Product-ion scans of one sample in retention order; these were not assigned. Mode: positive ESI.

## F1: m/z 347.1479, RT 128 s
M/Z	Intensity [%]
109.017	21.4
110.040	28.0
117.066	4.9
118.925	13.2
125.057	22.6
126.058	16.9
139.037	34.6
153.055	17.7
154.066	19.3
155.050	20.6
170.052	17.3
177.055	16.9
185.078	100.0
186.081	21.4
193.053	27.1
201.117	18.9
205.044	11.5
209.091	21.0
209.148	10.7
214.047	9.5
229.120	10.7
251.244	18.9
258.069	15.6
259.045	21.4
275.050	16.9
283.109	4.5
288.218	18.9
289.138	15.2
295.115	21.8
304.081	27.1
311.107	17.3
328.198	18.1
334.782	8.2
345.099	19.3
345.129	19.8
345.155	18.5

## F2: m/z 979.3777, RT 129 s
M/Z	Intensity [%]
181.020	17.1
233.123	22.9
258.133	19.4
309.841	21.2
310.875	31.2
343.077	24.1
350.172	33.5
382.103	23.5
457.976	22.4
463.958	21.8
472.826	20.6
497.188	27.6
501.158	100.0
501.208	26.5
502.165	42.4
503.081	18.8
509.242	19.4
521.194	18.8
546.185	18.2
547.707	18.8
606.968	27.6
631.111	24.7
661.106	22.9
671.267	18.2
692.338	20.0
693.160	23.5
722.251	15.9
783.802	19.4
853.994	20.6
856.940	17.1
876.296	17.7
881.760	30.6
972.408	32.3
977.416	24.1
977.759	31.8
977.803	30.6

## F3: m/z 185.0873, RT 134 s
M/Z	Intensity [%]
86.984	27.9
112.044	28.9
117.064	35.6
117.858	27.9
117.975	42.3
123.039	44.3
125.055	85.6
127.042	43.3
129.008	42.3
133.171	44.3
137.099	37.5
138.105	49.0
139.037	50.0
139.110	54.8
140.048	41.4
141.960	90.4
142.967	25.0
145.069	41.4
145.991	19.2
153.053	90.4
154.059	51.9
155.068	37.5
161.976	41.4
164.994	46.1
165.089	43.3
166.935	33.7
167.068	36.5
167.102	42.3
168.140	28.9
168.176	17.3
169.087	51.0
170.061	51.0
171.064	34.6
182.949	43.3
183.072	50.0
183.096	100.0

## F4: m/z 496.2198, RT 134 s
M/Z	Intensity [%]
110.033	16.1
125.057	18.3
131.146	16.5
153.051	43.8
153.084	25.0
154.061	46.0
158.109	22.3
169.972	17.4
173.087	20.1
178.060	16.1
182.052	18.3
185.077	100.0
186.078	19.2
192.082	19.2
197.079	20.1
206.046	16.1
209.077	39.7
221.000	21.0
223.100	25.9
227.092	18.3
228.085	16.5
229.084	18.8
230.122	17.4
236.062	16.1
251.083	22.8
275.090	17.9
281.057	17.9
281.105	19.6
299.115	35.3
300.100	18.3
317.108	19.2
329.119	25.9
347.129	17.0
374.031	19.2
437.141	20.5
469.983	17.0

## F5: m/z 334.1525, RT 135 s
M/Z	Intensity [%]
107.107	34.0
118.063	29.4
118.995	48.6
120.079	35.8
123.047	38.5
127.058	48.6
127.127	13.8
133.083	36.7
137.058	58.7
142.057	35.8
143.070	45.0
158.998	28.4
167.067	44.0
173.129	23.8
179.020	44.0
184.072	54.1
188.070	100.0
200.815	20.2
205.099	41.3
213.049	31.2
218.757	15.6
220.973	32.1
226.106	41.3
239.031	36.7
248.997	33.0
256.970	43.1
268.039	55.0
268.284	17.4
268.753	13.8
271.084	34.0
283.095	32.1
290.952	30.3
293.150	45.9
295.091	49.5
303.124	30.3
316.157	29.4

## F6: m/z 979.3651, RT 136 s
M/Z	Intensity [%]
138.114	12.2
170.058	12.5
206.055	9.1
237.115	8.8
257.286	8.5
269.142	14.0
295.094	13.4
322.034	9.7
348.123	12.5
398.144	8.8
471.105	11.2
475.131	14.3
499.147	4.9
501.155	100.0
502.152	26.8
503.165	14.3
506.067	10.3
519.234	7.0
560.204	10.0
571.142	8.5
612.177	8.2
612.851	9.7
643.970	10.3
666.984	11.9
709.217	7.9
719.142	11.2
719.222	14.9
727.325	13.4
759.402	11.5
783.969	16.4
786.903	7.9
854.280	11.2
891.211	7.6
894.208	7.9
925.301	10.3
939.326	9.7

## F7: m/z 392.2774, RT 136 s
M/Z	Intensity [%]
125.058	91.0
138.124	59.1
149.021	57.6
149.063	60.6
160.052	74.3
167.032	68.2
168.042	60.6
196.105	81.9
209.072	77.3
213.104	51.5
213.133	19.7
221.219	28.8
263.110	56.1
271.179	74.3
283.143	69.7
293.984	56.1
303.086	56.1
313.181	43.9
324.109	77.3
329.068	40.9
330.083	60.6
345.104	68.2
352.194	60.6
352.310	33.3
357.167	53.0
371.096	28.8
373.154	54.6
375.048	56.1
378.188	53.0
390.049	34.9
390.143	45.5
390.183	62.1
390.265	53.0
390.666	86.4
390.707	100.0

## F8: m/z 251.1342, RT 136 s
M/Z	Intensity [%]
122.036	59.0
131.000	39.3
133.081	45.9
138.028	52.5
139.879	68.8
141.939	73.8
153.030	88.5
177.063	63.9
189.098	52.5
195.117	63.9
199.078	85.3
200.017	65.6
202.828	83.6
205.079	68.8
208.134	70.5
223.105	83.6
229.069	82.0
232.015	63.9
232.067	59.0
232.094	100.0
232.962	39.3
235.090	49.2
236.995	68.8
238.268	50.8
249.113	70.5
249.148	39.3
249.223	77.1

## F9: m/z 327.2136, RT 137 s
M/Z	Intensity [%]
118.057	40.4
119.071	41.4
133.082	80.8
151.089	18.3
164.976	30.8
178.113	46.1
185.167	41.4
203.761	40.4
215.111	40.4
220.973	40.4
221.139	100.0
226.121	41.4
237.213	46.1
241.109	40.4
244.057	51.9
265.139	42.3
266.247	23.1
267.118	26.9
267.267	28.9
275.113	30.8
282.119	51.0
285.293	60.6
293.162	48.1
303.292	31.7
308.099	30.8
312.143	40.4
325.163	92.3

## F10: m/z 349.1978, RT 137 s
M/Z	Intensity [%]
108.040	22.3
110.035	24.8
125.064	23.3
139.042	18.8
140.041	15.8
154.059	41.1
166.074	22.3
170.052	20.3
180.068	27.2
185.080	100.0
186.089	22.3
194.062	24.3
208.079	22.3
212.977	18.3
214.764	19.3
216.139	20.3
217.088	24.3
237.900	21.8
244.141	15.3
247.148	21.8
249.025	18.3
257.095	21.3
259.061	22.8
263.093	17.8
268.055	24.8
289.091	20.3
289.924	16.8
293.097	24.3
299.042	19.3
304.095	32.2
305.088	80.7
309.239	20.8
311.121	23.8
312.150	20.3
329.129	21.8
346.899	23.8

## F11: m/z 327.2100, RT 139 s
M/Z	Intensity [%]
103.041	43.3
132.020	55.6
133.085	100.0
177.111	48.9
209.077	48.9
212.010	41.1
224.171	37.8
239.145	20.0
259.058	44.4
259.103	11.1
261.083	54.4
265.124	33.3
268.073	73.3
268.241	15.6
269.125	30.0
279.049	43.3
280.120	54.4
285.276	37.8
286.229	17.8
286.276	36.7
286.774	21.1
291.135	47.8
301.090	42.2
307.129	61.1
325.178	48.9

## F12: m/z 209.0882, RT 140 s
M/Z	Intensity [%]
135.035	98.2
154.069	74.5
179.052	54.5
185.056	34.5
198.080	100.0
207.059	78.2

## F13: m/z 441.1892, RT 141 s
M/Z	Intensity [%]
113.034	85.3
119.049	44.1
127.076	77.9
192.811	69.1
210.091	25.0
211.087	61.8
213.009	54.4
225.090	39.7
226.271	48.5
230.947	61.8
237.121	63.2
239.089	51.5
241.091	58.8
258.130	60.3
286.104	72.1
293.152	58.8
298.110	48.5
298.193	29.4
309.953	82.3
313.083	44.1
323.013	64.7
324.679	36.8
354.150	77.9
357.002	48.5
361.124	61.8
362.077	63.2
379.241	45.6
381.155	82.3
394.163	100.0
401.020	41.2
411.118	23.5
415.127	47.0
422.216	54.4
425.104	72.1
439.095	26.5
439.658	35.3

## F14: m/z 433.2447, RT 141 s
M/Z	Intensity [%]
159.109	29.4
181.041	30.2
203.069	28.6
213.116	27.8
221.012	23.8
231.161	28.6
233.138	41.3
251.131	33.3
266.055	38.1
274.144	31.0
284.125	65.9
302.129	100.0
304.143	34.9
310.216	36.5
313.037	34.1
325.101	26.2
337.058	28.6
341.972	31.8
343.037	31.0
347.122	23.8
368.662	32.6
372.117	33.3
373.104	27.0
373.200	29.4
375.160	31.0
378.870	23.0
391.135	23.0
395.140	36.5
403.199	36.5
415.210	23.8
416.243	27.8
431.083	26.2
431.198	25.4

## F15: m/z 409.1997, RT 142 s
M/Z	Intensity [%]
107.082	76.6
148.898	71.9
153.094	54.7
183.093	62.5
189.038	50.0
193.096	71.9
199.149	43.8
218.019	79.7
223.070	56.3
233.066	54.7
248.718	20.3
250.135	59.4
269.073	56.3
270.155	9.4
277.001	62.5
278.165	34.4
279.089	40.6
284.038	29.7
300.158	53.2
307.052	56.3
316.055	51.6
323.164	56.3
323.210	48.5
350.255	71.9
351.205	73.4
356.078	42.2
357.092	81.2
365.150	56.3
380.157	90.6
380.188	23.4
382.166	100.0
389.165	68.8
392.368	54.7
397.727	61.0
406.234	68.8
407.121	54.7

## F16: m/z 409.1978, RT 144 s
M/Z	Intensity [%]
105.072	77.1
110.075	67.2
159.969	65.6
181.095	90.2
197.079	73.8
234.109	85.3
253.109	72.2
258.927	55.7
261.151	44.3
273.146	59.0
279.172	29.5
281.144	73.8
281.174	68.9
321.163	60.7
335.296	64.0
351.989	44.3
361.041	52.5
364.110	29.5
365.296	68.9
368.220	68.9
373.174	52.5
385.007	37.7
398.073	100.0
398.705	100.0
407.093	45.9
407.222	42.6

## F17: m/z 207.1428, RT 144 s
M/Z	Intensity [%]
103.054	100.0
123.114	95.9
133.028	100.0
133.093	49.0
139.841	61.2
149.061	81.6
152.037	69.4
189.076	73.5
207.142	49.0

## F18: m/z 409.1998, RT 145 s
M/Z	Intensity [%]
90.102	45.9
123.017	47.1
127.008	57.6
141.098	36.5
149.027	55.3
149.983	48.2
179.023	74.1
193.018	34.1
193.951	48.2
197.163	37.6
209.086	60.0
215.771	35.3
235.097	37.6
256.849	49.4
267.099	56.5
278.149	48.2
290.074	38.8
309.117	41.2
316.937	31.8
327.118	31.8
333.102	44.7
342.072	64.7
344.162	51.8
351.250	41.2
354.203	48.2
362.347	34.1
364.183	43.5
368.250	40.0
375.006	49.4
390.218	44.7
391.190	50.6
391.229	41.2
392.198	72.9
393.192	44.7
407.192	84.7
407.224	100.0

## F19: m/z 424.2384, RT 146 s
M/Z	Intensity [%]
84.080	79.0
137.059	82.5
158.094	64.9
177.092	64.9
183.115	63.2
211.082	86.0
213.116	63.2
214.102	86.0
215.018	86.0
223.017	66.7
223.121	73.7
232.944	79.0
239.089	77.2
239.126	77.2
241.134	66.7
247.020	68.4
250.101	86.0
267.115	91.2
287.152	89.5
309.068	86.0
311.058	57.9
325.921	59.7
327.140	61.4
340.208	75.4
344.195	70.2
350.013	64.9
354.057	100.0
369.190	70.2
374.078	89.5
404.095	59.7
411.239	79.0
413.118	77.2
415.727	59.7
417.775	79.0
422.184	66.7
422.262	63.2

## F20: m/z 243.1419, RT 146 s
M/Z	Intensity [%]
109.037	31.6
127.073	36.1
130.063	27.8
130.996	33.8
132.100	46.6
141.065	38.4
143.158	24.1
153.050	24.1
153.087	27.8
155.066	21.1
163.001	35.3
163.113	31.6
167.138	33.8
171.981	18.0
181.068	6.8
183.099	27.1
189.090	33.1
197.124	57.9
198.131	21.8
199.084	33.8
205.190	20.3
207.136	12.8
207.193	24.1
210.160	42.8
211.192	17.3
225.057	32.3
225.123	27.8
225.281	14.3
226.127	33.1
226.148	25.6
228.077	28.6
241.101	39.1
241.140	100.0
241.177	14.3
243.138	22.6

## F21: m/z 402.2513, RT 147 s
M/Z	Intensity [%]
123.039	46.4
133.081	30.9
136.078	33.6
165.060	35.4
207.136	70.0
209.071	37.3
225.141	28.2
227.122	42.7
237.005	29.1
241.119	42.7
243.153	40.9
252.758	40.9
253.093	51.8
291.125	39.1
312.154	44.6
312.193	25.5
316.165	64.6
320.137	30.0
342.076	31.8
343.081	51.8
363.196	34.5
377.140	34.5
382.259	28.2
383.096	27.3
385.209	100.0
386.227	40.0
388.161	34.5
393.709	43.6
394.136	51.8
394.199	36.4
395.757	40.9
398.732	49.1
399.221	48.2
400.230	41.8
400.312	32.7
400.666	33.6

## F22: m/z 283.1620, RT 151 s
M/Z	Intensity [%]
123.045	35.6
139.110	50.0
151.069	39.4
153.124	42.3
155.046	26.0
160.084	30.8
170.972	32.7
189.016	26.9
200.108	34.6
209.117	20.2
225.894	26.0
226.016	50.0
229.151	52.9
247.244	43.3
249.076	44.2
249.119	22.1
251.074	17.3
251.863	32.7
253.080	40.4
255.098	53.8
265.138	100.0
270.986	53.8
276.147	53.8
281.093	35.6
281.138	86.6

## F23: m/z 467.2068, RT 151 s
M/Z	Intensity [%]
110.096	36.2
135.081	30.2
147.044	46.6
153.131	31.9
157.144	37.9
171.110	22.4
181.191	42.2
204.939	25.0
209.062	38.8
211.148	34.5
226.963	34.5
239.068	42.2
248.140	33.6
249.107	23.3
267.063	25.9
284.128	27.6
287.151	100.0
289.233	36.2
306.101	42.2
307.066	33.6
313.308	34.5
380.083	31.9
382.243	22.4
411.195	25.9
414.207	36.2
421.190	39.7
422.102	49.1
425.100	26.7
429.254	23.3
436.243	49.1
437.724	56.9
448.262	29.3
449.236	22.4
454.957	47.4
465.120	23.3

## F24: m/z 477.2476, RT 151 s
M/Z	Intensity [%]
142.998	68.3
155.197	84.2
203.126	65.1
213.107	68.3
219.049	71.4
221.139	60.3
223.091	55.6
227.107	88.9
249.119	50.8
263.100	47.6
271.081	54.0
283.139	65.1
312.133	69.8
344.179	79.4
353.229	68.3
359.107	52.4
390.151	39.7
392.028	79.4
418.100	76.2
432.203	55.6
436.243	42.9
440.008	100.0
447.917	84.2
449.156	57.2
456.759	52.4
457.252	57.2
459.272	38.1
466.190	65.1
474.138	44.4
475.227	38.1
475.283	47.6

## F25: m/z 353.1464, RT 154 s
M/Z	Intensity [%]
110.977	34.2
139.049	28.2
153.990	24.2
160.132	24.8
166.082	22.1
195.100	37.6
218.175	31.5
226.088	16.1
236.735	22.1
239.123	34.9
240.983	33.6
262.229	38.3
275.147	29.5
283.140	16.1
294.295	21.5
310.150	30.2
312.035	18.8
317.174	18.8
317.227	23.5
336.325	16.1
350.314	24.2
350.661	37.6
351.140	100.0
351.173	25.5
351.280	27.5

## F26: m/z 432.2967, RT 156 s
M/Z	Intensity [%]
133.085	12.7
177.110	6.7
221.138	9.0
265.161	5.7
309.186	5.8
327.201	8.5
371.226	4.2
391.159	4.1
415.254	100.0
416.259	12.3
417.263	4.4

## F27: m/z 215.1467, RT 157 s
M/Z	Intensity [%]
93.072	19.3
109.121	15.6
114.088	18.6
123.116	16.4
137.097	19.7
154.121	100.0
155.105	16.7
158.154	19.3
167.061	16.7
172.131	65.0
172.967	13.4
173.056	14.9
173.134	11.5
177.092	21.9
188.940	14.1
197.129	36.8
198.128	16.0
200.113	13.0
212.130	19.7
213.096	12.6
213.125	14.1

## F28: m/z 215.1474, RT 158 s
M/Z	Intensity [%]
115.943	31.5
129.977	35.2
137.106	44.4
152.971	33.3
154.123	72.2
155.009	40.7
172.133	100.0
173.131	42.6
184.983	43.5
195.064	39.8
196.063	47.2
197.126	28.7
213.116	44.4

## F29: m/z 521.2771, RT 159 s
M/Z	Intensity [%]
115.973	34.4
123.848	34.4
153.106	38.3
165.045	40.6
166.059	38.3
191.101	33.6
199.255	32.0
211.093	100.0
212.089	36.7
213.101	32.0
217.129	32.8
258.133	38.3
262.142	40.6
271.137	37.5
276.141	36.7
277.112	35.2
285.149	31.3
287.074	34.4
323.128	37.5
323.177	35.2
342.138	35.2
351.134	35.2
358.165	32.8
372.197	35.9
377.167	32.8
407.683	42.2
413.223	32.8
448.203	32.0
458.163	32.8
468.913	39.8
493.012	41.4
497.232	32.8
501.287	47.7
503.134	46.1
512.949	44.5
518.155	40.6

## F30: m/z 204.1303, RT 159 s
M/Z	Intensity [%]
102.995	18.6
111.926	11.4
125.055	8.6
131.935	8.6
132.121	12.2
133.987	6.9
143.100	13.6
144.064	13.6
158.009	14.1
158.116	100.0
159.120	12.5
160.122	10.2
161.000	13.6
175.059	11.1
180.998	14.1
183.114	6.6
186.105	10.5
187.108	7.2

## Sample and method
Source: Homo sapiens
Mass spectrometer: maXis
Study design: Skin swabs from many body sites of two healthy volunteers were analysed by LC-MS/MS to map the molecular composition of the skin surface in 3D. Beauty products used by the subjects and blanks are also included.
Extract: ethanol-water (1:1)
Clinical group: healthy
Method: electrospray ionization (positive), C18 reverse phase, maXis Impact
Material: skin swab
Dataset: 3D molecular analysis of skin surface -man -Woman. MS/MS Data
